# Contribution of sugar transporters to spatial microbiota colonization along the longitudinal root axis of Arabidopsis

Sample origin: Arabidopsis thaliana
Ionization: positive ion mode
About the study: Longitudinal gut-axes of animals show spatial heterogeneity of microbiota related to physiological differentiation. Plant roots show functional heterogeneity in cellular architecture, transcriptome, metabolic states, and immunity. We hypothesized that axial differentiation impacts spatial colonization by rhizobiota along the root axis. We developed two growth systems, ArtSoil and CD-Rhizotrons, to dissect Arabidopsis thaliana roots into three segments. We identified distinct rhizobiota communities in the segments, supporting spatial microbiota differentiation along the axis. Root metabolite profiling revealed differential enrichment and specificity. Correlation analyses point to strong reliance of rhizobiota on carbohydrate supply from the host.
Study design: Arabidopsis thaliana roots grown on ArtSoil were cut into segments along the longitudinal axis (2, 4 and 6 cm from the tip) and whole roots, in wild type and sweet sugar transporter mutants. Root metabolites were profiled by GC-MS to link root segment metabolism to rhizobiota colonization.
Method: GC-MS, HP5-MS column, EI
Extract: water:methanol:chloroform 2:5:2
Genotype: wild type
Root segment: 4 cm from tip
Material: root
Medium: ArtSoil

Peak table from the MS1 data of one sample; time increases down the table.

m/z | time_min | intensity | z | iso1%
75.103 | 13.45 | 1.2e4 | 1 | 8
101.040 | 13.45 | 1.2e4 | - | -
99.027 | 13.45 | 1.2e4 | - | -
142.046 | 13.45 | 1.2e4 | - | -
244.107 | 13.45 | 1.1e4 | - | -
207.032 | 13.45 | 1.1e4 | 1 | 21
111.027 | 13.45 | 1.0e4 | - | -
332.152 | 13.45 | 9.7e3 | - | -
132.035 | 13.45 | 9.3e3 | - | -
270.107 | 13.45 | 9.1e3 | - | -
362.144 | 13.45 | 8.7e3 | 1 | 34
61.011 | 13.45 | 8.6e3 | - | -
175.059 | 13.45 | 8.4e3 | - | -
127.054 | 13.45 | 8.3e3 | - | -
115.010 | 13.45 | 8.1e3 | - | -
127.022 | 13.45 | 7.7e3 | - | -
361.157 | 13.45 | 7.5e3 | - | -
118.998 | 13.45 | 7.1e3 | - | -
242.111 | 13.45 | 7.0e3 | - | -
144.051 | 13.45 | 6.9e3 | - | -
141.067 | 13.45 | 6.8e3 | - | -
128.061 | 13.45 | 6.7e3 | - | -
239.055 | 13.45 | 6.6e3 | 1 | 25
183.049 | 13.45 | 5.9e3 | - | -
69.030 | 13.45 | 5.9e3 | - | -
103.013 | 13.45 | 5.7e3 | - | -
303.123 | 13.45 | 5.6e3 | - | -
145.057 | 13.45 | 5.4e3 | - | -
105.032 | 13.45 | 5.1e3 | - | -
190.078 | 13.45 | 4.9e3 | - | -
217.522 | 13.45 | 4.8e3 | - | -
241.098 | 13.45 | 4.7e3 | - | -
91.055 | 13.45 | 4.7e3 | - | -
109.031 | 13.45 | 4.7e3 | - | -
333.147 | 13.45 | 4.7e3 | - | -
379.158 | 13.45 | 4.6e3 | 1 | 40
247.101 | 13.45 | 4.5e3 | - | -
85.045 | 13.45 | 4.5e3 | - | -
125.041 | 13.45 | 4.3e3 | - | -
218.386 | 13.45 | 4.0e3 | - | -
167.054 | 13.45 | 3.9e3 | - | -
201.073 | 13.45 | 3.8e3 | - | -
67.053 | 13.45 | 3.7e3 | - | -
95.046 | 13.45 | 3.7e3 | - | -
60.031 | 13.45 | 3.7e3 | - | -
265.107 | 13.45 | 3.4e3 | - | -
213.074 | 13.45 | 3.2e3 | - | -
71.030 | 13.45 | 3.1e3 | - | -
70.023 | 13.45 | 3.1e3 | - | -
405.170 | 13.45 | 3.8e3 | 1 | 43
309.131 | 13.45 | 3.4e3 | - | -
199.066 | 13.45 | 3.3e3 | - | -
306.293 | 13.45 | 3.2e3 | - | -
293.126 | 13.45 | 3.0e3 | - | -
253.015 | 13.46 | 3.5e3 | - | -
130.056 | 13.49 | 3.3e3 | - | -
331.119 | 13.49 | 3.2e3 | 1 | 34
333.133 | 13.50 | 8.8e3 | 1 | 31
205.104 | 13.50 | 4.5e3 | - | -
277.143 | 13.50 | 3.8e3 | 1 | 29
307.151 | 13.50 | 5.6e3 | 1 | 31
257.100 | 13.55 | 8.6e3 | - | -
147.173 | 13.55 | 4.1e3 | - | -
289.124 | 13.55 | 4.1e3 | 1 | 23
295.079 | 13.56 | 2.7e4 | 1 | 25
218.093 | 13.56 | 8.0e3 | - | -
221.070 | 13.56 | 6.7e3 | - | -
251.089 | 13.56 | 5.7e3 | - | -
103.016 | 13.56 | 5.4e3 | - | -
379.173 | 13.56 | 3.3e3 | - | -
189.081 | 13.56 | 3.2e3 | - | -
317.156 | 13.56 | 1.1e4 | - | -
129.036 | 13.56 | 8.2e3 | - | -
296.079 | 13.56 | 6.4e3 | - | -
201.128 | 13.56 | 5.3e3 | - | -
117.068 | 13.56 | 4.5e3 | - | -
129.067 | 13.56 | 4.0e3 | - | -
318.155 | 13.56 | 3.6e3 | - | -
152.082 | 13.56 | 3.5e3 | - | -
157.069 | 13.56 | 3.1e3 | - | -
247.115 | 13.56 | 4.0e3 | 1 | 24
172.095 | 13.57 | 4.2e3 | - | -
188.125 | 13.57 | 3.0e3 | - | -
299.069 | 13.58 | 1.8e4 | 1 | 24
100.059 | 13.58 | 3.6e3 | - | -
174.110 | 13.58 | 3.6e3 | - | -
315.098 | 13.58 | 3.4e3 | 1 | 28
276.089 | 13.61 | 8.1e3 | - | -
292.131 | 13.62 | 1.0e4 | 1 | 28
189.079 | 13.62 | 3.1e3 | - | -
219.078 | 13.63 | 3.5e3 | - | -
129.052 | 13.63 | 3.0e3 | - | -
171.074 | 13.64 | 1.0e4 | 1 | 20
99.036 | 13.65 | 3.0e3 | - | -
219.079 | 13.71 | 4.0e3 | - | -
218.082 | 13.71 | 8.4e3 | - | -
392.170 | 13.72 | 5.1e3 | 1 | 34
302.121 | 13.72 | 4.0e3 | - | -
334.201 | 13.72 | 3.2e3 | - | -
189.076 | 13.75 | 4.3e3 | - | -
